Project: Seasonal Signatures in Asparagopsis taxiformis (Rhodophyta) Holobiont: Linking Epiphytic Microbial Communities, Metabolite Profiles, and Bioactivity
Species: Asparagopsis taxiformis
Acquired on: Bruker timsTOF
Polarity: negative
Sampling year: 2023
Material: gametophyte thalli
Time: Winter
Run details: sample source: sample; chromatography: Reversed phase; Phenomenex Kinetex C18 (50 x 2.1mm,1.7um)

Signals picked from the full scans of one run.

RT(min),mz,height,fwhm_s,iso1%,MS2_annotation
0.48,705.0372,5.3e3,7,-,
0.48,538.9600,5.2e3,7,-,
0.48,373.0099,4.9e3,7,-,
0.48,149.0461,4.8e3,7,-,
0.48,122.9763,4.7e3,9,-,
0.48,506.8957,4.7e3,7,-,
0.48,104.9541,3.8e3,7,-,
0.48,128.0356,3.8e3,9,-,
0.48,103.0041,3.6e3,7,-,
0.48,155.0022,3.3e3,7,-,
0.48,215.0237,3.2e3,7,-,
0.48,149.0723,3.2e3,7,-,
0.51,172.8434,9.2e5,7,-,
0.51,218.8317,7.1e5,7,-,
0.51,220.8297,5.1e5,7,-,
0.51,170.8454,4.5e5,7,-,
0.51,174.8413,4.4e5,7,-,
0.51,216.8334,3.8e5,7,-,
0.51,262.8219,2.5e5,7,-,
0.51,264.8199,2.3e5,6,-,
0.51,214.8355,1.9e5,7,-,
0.51,266.8183,1.0e5,6,-,
0.51,507.1944,7.5e4,7,20,C18H35O16-
0.51,310.8082,4.5e4,6,-,
0.51,128.8935,4.2e4,6,-,
0.51,124.0077,3.5e4,9,-,
0.51,356.9999,2.6e4,9,-,
0.51,565.1527,2.3e4,7,-,
0.51,243.0994,2.0e4,9,-,
0.51,226.8354,1.8e4,6,-,
0.51,277.0068,1.7e4,12,-,
0.51,134.0476,1.4e4,6,-,
0.51,121.0298,1.4e4,6,-,
0.51,589.1980,1.3e4,7,-,
0.51,393.0547,1.1e4,7,-,
0.51,138.0234,1.1e4,9,-,
0.51,346.8246,1.1e4,7,-,
0.51,129.0561,1.0e4,7,-,
0.51,609.1032,9.3e3,6,-,
0.51,543.1713,9.3e3,7,-,
0.51,611.1005,9.1e3,7,-,
0.51,369.0105,8.2e3,9,-,
0.51,567.1512,7.8e3,7,-,
0.51,152.0390,7.6e3,7,-,
0.51,135.0316,7.6e3,6,-,
0.51,587.1243,7.4e3,7,-,
0.51,671.2007,7.2e3,7,-,
0.51,589.1197,6.6e3,7,-,
0.51,647.1560,6.4e3,7,-,
0.51,669.0595,6.1e3,7,-,
0.51,210.0083,5.9e3,7,-,
0.51,540.9571,5.6e3,7,-,
0.51,437.0026,5.0e3,7,-,
0.51,227.9140,5.0e3,7,-,
0.51,451.0138,4.8e3,7,-,
0.51,426.9702,4.7e3,7,-,
0.51,496.9605,4.6e3,7,-,
0.51,497.0093,4.4e3,7,-,
0.51,159.0306,4.3e3,7,-,
0.51,530.8746,3.7e3,7,-,
0.54,311.0525,5.7e4,9,10,
0.54,335.0965,4.3e4,11,13,
0.54,355.0018,2.5e4,9,-,
0.54,401.0742,1.2e4,7,-,
0.54,161.0459,1.1e4,14,-,
0.54,179.0566,1.0e4,13,-,
0.54,119.0353,9.2e3,14,-,
0.54,414.9576,8.7e3,9,-,
0.54,412.9601,8.3e3,7,-,
0.54,459.0328,5.9e3,7,-,
0.54,101.0246,5.3e3,13,-,
0.54,118.9119,3.9e3,9,-,
0.54,143.0354,3.7e3,11,-,
0.54,321.0808,3.5e3,8,-,
0.57,275.0756,1.5e4,8,-,
0.57,176.9816,9.1e3,8,-,
0.57,283.0296,6.3e3,7,-,
0.57,336.0869,6.2e3,8,-,
0.57,206.9825,4.9e3,7,-,
0.57,120.9097,3.9e3,10,-,
0.57,142.9175,3.7e3,23,-,
0.57,140.9196,3.6e3,20,-,
0.57,357.0783,3.1e3,8,-,
0.61,159.0153,1.4e4,10,20,
0.61,187.0102,1.1e4,11,19,
0.61,192.9590,8.4e3,8,-,
0.61,143.0208,6.7e3,17,-,
0.61,299.0074,6.4e3,8,-,
0.61,200.8384,5.6e3,15,-,
0.61,433.0649,4.5e3,8,-,
0.61,411.0831,3.7e3,7,-,
0.61,250.7401,3.1e3,6,-,
0.61,150.9484,3.0e3,5,-,
0.63,201.0260,1.2e5,15,18,
0.63,157.0360,7.7e3,15,19,
0.63,351.0620,5.5e3,9,-,
0.63,317.0051,4.5e3,10,-,
0.63,343.0385,4.4e3,8,36,
0.63,160.9772,3.9e3,11,-,
0.63,220.9967,3.7e3,21,-,
0.63,198.8405,3.4e3,11,-,
0.65,217.0037,1.7e5,23,7,
0.65,174.9929,2.9e4,15,-,
0.65,202.9880,1.7e4,12,-,
0.65,359.0156,8.2e3,11,26,
0.65,132.9825,6.1e3,13,-,
0.65,374.9933,5.9e3,12,-,
0.70,173.0137,6.3e3,29,-,
1.71,256.8915,3.5e3,108,-,
1.90,322.8633,3.1e3,126,-,
2.00,388.8353,3.0e3,174,-,
2.14,156.9435,3.4e3,233,-,
3.72,235.9057,3.2e3,150,-,
4.16,222.9155,8.1e3,288,-,
4.20,328.8804,5.9e3,208,-,
4.23,288.8879,5.5e3,181,-,
4.28,420.1881,3.2e3,6,-,
4.30,194.9064,4.0e3,119,-,
4.42,394.8519,5.9e3,194,-,
4.76,412.6862,5.2e3,8,-,
4.78,414.6841,6.9e3,9,-,
4.78,416.6824,4.5e3,8,-,
4.78,291.8966,3.3e3,89,-,
4.81,242.1767,4.5e3,8,-,
5.05,181.1350,3.2e3,9,-,
5.21,349.2027,5.7e3,23,27,
5.23,240.0793,3.5e3,35,-,
5.25,221.0675,3.8e3,28,-,
5.27,261.0603,3.9e3,32,-,
5.33,239.0783,2.0e4,33,-,
5.43,418.2005,1.4e5,9,24,
5.43,440.1823,8.0e3,10,30,
5.43,480.1751,3.3e3,9,-,
5.45,157.1238,7.0e3,11,-,
5.47,293.1767,1.3e5,6,18,C17H25O4-
5.47,236.1062,4.4e4,6,15,
5.47,221.1549,2.5e4,6,16,
5.47,315.1586,8.2e3,7,-,
5.47,461.1151,3.3e3,5,-,
5.49,220.1473,1.3e4,7,-,
5.49,355.1513,3.9e3,5,-,
5.53,309.1718,3.4e3,13,-,
5.55,263.1662,3.0e3,7,-,
5.57,333.2082,6.2e3,10,-,
5.60,538.5832,1.7e4,28,-,
5.62,540.5812,2.5e4,23,7,
5.62,544.5778,4.6e3,23,-,
5.64,494.5926,2.0e4,7,-,
5.64,492.5945,2.0e4,7,-,
5.64,496.5909,9.6e3,6,-,
5.64,490.5967,9.1e3,7,-,
5.64,240.8335,7.2e3,6,-,
5.64,536.5852,4.5e3,30,-,
5.64,238.8353,3.8e3,7,-,
5.64,242.8315,3.3e3,7,-,
5.74,327.0887,3.5e3,6,-,
5.83,244.9066,3.2e3,105,-,
5.92,434.8459,3.5e3,68,-,
5.95,144.9757,4.0e3,66,-,
6.00,100.9858,5.0e3,71,-,
6.02,400.8688,1.2e4,70,-,
6.07,171.1394,6.0e3,6,-,
6.12,228.9324,1.6e4,150,-,
6.12,209.1551,5.0e3,10,-,
6.16,162.9605,3.8e3,143,-,
6.17,277.1814,4.6e3,6,-,
6.21,572.5038,4.4e3,6,-,
6.21,570.5051,4.2e3,5,-,
6.24,206.1556,5.8e3,7,-,
6.28,235.1220,3.8e4,6,13,
6.28,221.1549,2.2e4,6,16,
6.28,292.1924,1.5e4,6,16,C17H26NO3-
6.28,352.2135,3.0e3,6,-,
6.30,116.9287,1.7e4,300,-,
6.30,374.2204,7.1e3,8,-,
6.32,188.9398,2.7e4,145,-,
6.32,206.9505,1.1e4,141,-,
6.34,312.9150,6.4e3,103,-,
6.34,204.9138,3.8e3,137,-,
6.36,259.1921,1.5e4,34,-,
6.38,294.9046,1.3e4,139,-,
6.38,140.9784,3.6e3,131,-,
6.38,506.8332,3.5e3,70,-,
6.39,440.8613,5.4e3,68,-,
6.39,388.2363,3.2e3,6,-,
6.41,310.8782,3.8e3,84,-,
6.41,416.8428,3.3e3,81,-,
6.44,334.8971,1.4e4,77,-,
6.46,122.9678,9.0e3,145,-,
6.46,350.8711,3.7e3,130,-,
6.50,277.1848,1.5e4,9,15,
6.52,575.2542,1.0e4,7,31,
6.52,551.2541,4.1e3,8,-,
6.57,317.2132,9.0e3,12,23,
6.57,271.2285,3.2e3,8,-,
6.61,527.2543,5.9e4,6,26,C23H44O11S [M-H]-
6.61,549.2362,1.1e4,6,33,
6.61,571.2180,7.9e3,6,-,
6.61,611.2110,5.4e3,6,-,
6.61,677.1829,4.1e3,6,-,
